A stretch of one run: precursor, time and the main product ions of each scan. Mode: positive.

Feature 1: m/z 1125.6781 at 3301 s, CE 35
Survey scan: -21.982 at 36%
strong (>30%): 1066.6099 1067.6355
medium (5-30%): 995.6565 996.6208 1106.6323 1107.6797
weak (<5%): 1038.8118 1039.6740 1097.6631

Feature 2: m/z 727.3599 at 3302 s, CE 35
strong (>30%): 279.8484 475.4843 596.4413 598.9074 657.3795 713.1236 713.8220
medium (5-30%): 304.2401 421.3640 515.6120 554.4730 568.3584 641.5290 695.0409

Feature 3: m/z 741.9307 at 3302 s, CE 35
strong (>30%): 606.3098 607.3231 627.6804 655.3010 692.5744 693.2739
medium (5-30%): 275.1357 367.1594 396.2156 530.4194 537.3353 539.1628 542.1725 565.4747 570.5800 592.2277 600.8094 608.0485 625.3723 626.6547 636.3183 645.7920 660.5072 667.3877 683.8077 685.8210 695.1285 724.0827
weak (<5%): 472.2032 581.2844 600.0980 629.1971

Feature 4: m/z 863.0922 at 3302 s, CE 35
strong (>30%): 339.3701 524.8686 590.7848 725.1893 733.0143 781.3392 818.7149 830.6310 831.4837 839.3817 840.3926
medium (5-30%): 320.3284 443.2283 622.9321 626.3677 636.5673 654.5231 668.3482 753.5394 760.2997 765.3708 780.5253 815.5110 816.4667 819.5014 823.1778 828.6255 834.5403 848.3840
weak (<5%): 698.0464 708.4476

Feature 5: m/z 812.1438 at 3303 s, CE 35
strong (>30%): 680.9540 736.8134 737.5110
medium (5-30%): 666.5800 680.1909 723.0751 728.5499 788.8785 789.5346 794.0927 802.8285
weak (<5%): 308.2411 681.9035 738.4269

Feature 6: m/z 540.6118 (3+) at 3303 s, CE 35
strong (>30%): 679.6780 736.4216
medium (5-30%): 295.9207 308.1661 440.2623 440.8737 463.4228 482.8652 505.7255 522.4782 523.1747
weak (<5%): 737.1268 872.0423

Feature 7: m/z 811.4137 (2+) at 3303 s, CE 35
strong (>30%): 680.0522 736.6237
medium (5-30%): 665.8691 666.5645 680.8997 722.6519 727.6457 737.4887 787.8553 788.6075 793.1476 794.0518 801.7700 1065.4899 1066.5288 1164.5483 1165.6010 1221.5905 1222.5620
weak (<5%): 308.2085 994.3911 1166.5604

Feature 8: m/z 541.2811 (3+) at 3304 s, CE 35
strong (>30%): 736.8179
medium (5-30%): 491.5384 509.9335 680.1981
weak (<5%): 498.1391 525.9180 583.1088

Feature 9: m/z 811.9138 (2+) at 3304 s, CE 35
strong (>30%): 680.1969 680.9810 736.7416 737.4675 788.6087
medium (5-30%): 666.1936 666.9157 722.9044 723.5141 728.2120 738.4334 793.7154 794.4649 802.7567 1066.5234 1164.5530 1165.5718 1166.5991 1222.5634 1223.5446
weak (<5%): 308.3403 671.8707 789.4771 802.0565 994.3891 995.4424 1065.5085 1067.4077 1167.6970

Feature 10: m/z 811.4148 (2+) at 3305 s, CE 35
strong (>30%): 680.1942 736.7737 737.5269
medium (5-30%): 666.1993 681.0579 722.7791 788.5255 793.6713 802.0120 1065.5774 1066.5640 1164.5641 1165.5548 1166.5436 1222.7079
weak (<5%): 666.9973 723.4884 728.2522 994.5268 995.5425 1067.5334 1221.8656 1223.6980

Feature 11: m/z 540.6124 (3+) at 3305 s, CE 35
strong (>30%): 366.3146 404.7872 484.0964 491.1329 493.1219 512.3369 736.4998
medium (5-30%): 315.1523 441.2356 455.2840 463.1082 496.4056 670.3416 872.9134 1193.5236

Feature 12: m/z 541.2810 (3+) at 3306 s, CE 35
strong (>30%): 736.7401
medium (5-30%): 491.4292 509.8471 525.7723 680.1802

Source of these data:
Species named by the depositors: Brassica oleracea var. capitata
MS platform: LTQ-FT (Thermo Fisher Scientific)
Run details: cultivar: Teruyoshi; tissue: leaf; organism: Brassica oleracea var. capitata
Title: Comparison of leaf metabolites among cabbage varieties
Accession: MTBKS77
